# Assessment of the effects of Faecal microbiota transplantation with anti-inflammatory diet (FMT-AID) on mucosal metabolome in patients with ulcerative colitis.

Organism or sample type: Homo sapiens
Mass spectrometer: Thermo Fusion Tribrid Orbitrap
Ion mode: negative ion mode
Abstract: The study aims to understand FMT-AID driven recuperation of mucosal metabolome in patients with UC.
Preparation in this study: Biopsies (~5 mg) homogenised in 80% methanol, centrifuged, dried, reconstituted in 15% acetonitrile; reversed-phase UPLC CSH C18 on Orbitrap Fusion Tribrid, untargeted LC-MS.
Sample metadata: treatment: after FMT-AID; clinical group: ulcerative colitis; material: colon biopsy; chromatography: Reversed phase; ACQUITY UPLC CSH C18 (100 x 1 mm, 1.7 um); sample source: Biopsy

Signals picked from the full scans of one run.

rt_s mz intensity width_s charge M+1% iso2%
507 452.1500 6.1e4 11 1 20 -
507 243.1239 3.4e4 12 - - -
507 381.1071 2.9e4 7 - - -
507 213.0745 2.1e4 11 - - -
507 241.0733 1.3e4 7 - - -
507 295.1190 1.2e4 11 - - -
507 448.2191 9.5e3 7 - - -
507 196.9219 5.9e3 16 - - -
507 90.9082 5.6e3 21 - - -
509 851.4086 4.0e4 7 2 115 -
509 364.1252 3.3e4 165 - - -
509 211.0976 3.3e4 14 - - -
509 289.1294 1.6e4 7 - - -
509 814.3851 1.4e4 7 - - -
509 255.1140 1.1e4 7 - - -
509 375.1663 1.1e4 11 - - -
509 259.1189 9.3e3 16 - - -
509 164.0716 9.0e3 98 - - -
509 179.0713 8.7e3 37 - - -
509 248.0777 7.0e3 92 - - -
510 772.3377 6.2e4 16 1 36 -
510 317.1508 4.4e4 16 1 19 -
510 154.9740 3.6e4 121 - - -
510 299.0531 3.2e4 14 - - -
510 245.1396 1.8e4 14 - - -
510 200.1292 1.5e4 11 - - -
510 375.1201 1.4e4 9 - - -
510 239.0927 1.3e4 28 - - -
510 255.0875 9.8e3 12 - - -
510 385.6651 8.8e3 12 - - -
510 203.9950 8.5e3 27 - - -
510 794.3199 7.6e3 11 - - -
510 100.9352 7.2e3 9 - - -
512 244.9717 2.2e4 107 - - -
512 469.2096 2.1e4 9 - - -
512 162.0560 2.0e4 9 - - -
512 254.9391 1.6e4 107 - - -
512 331.1302 1.5e4 14 - - -
512 268.9548 1.1e4 91 - - -
512 180.8996 9.6e3 61 - - -
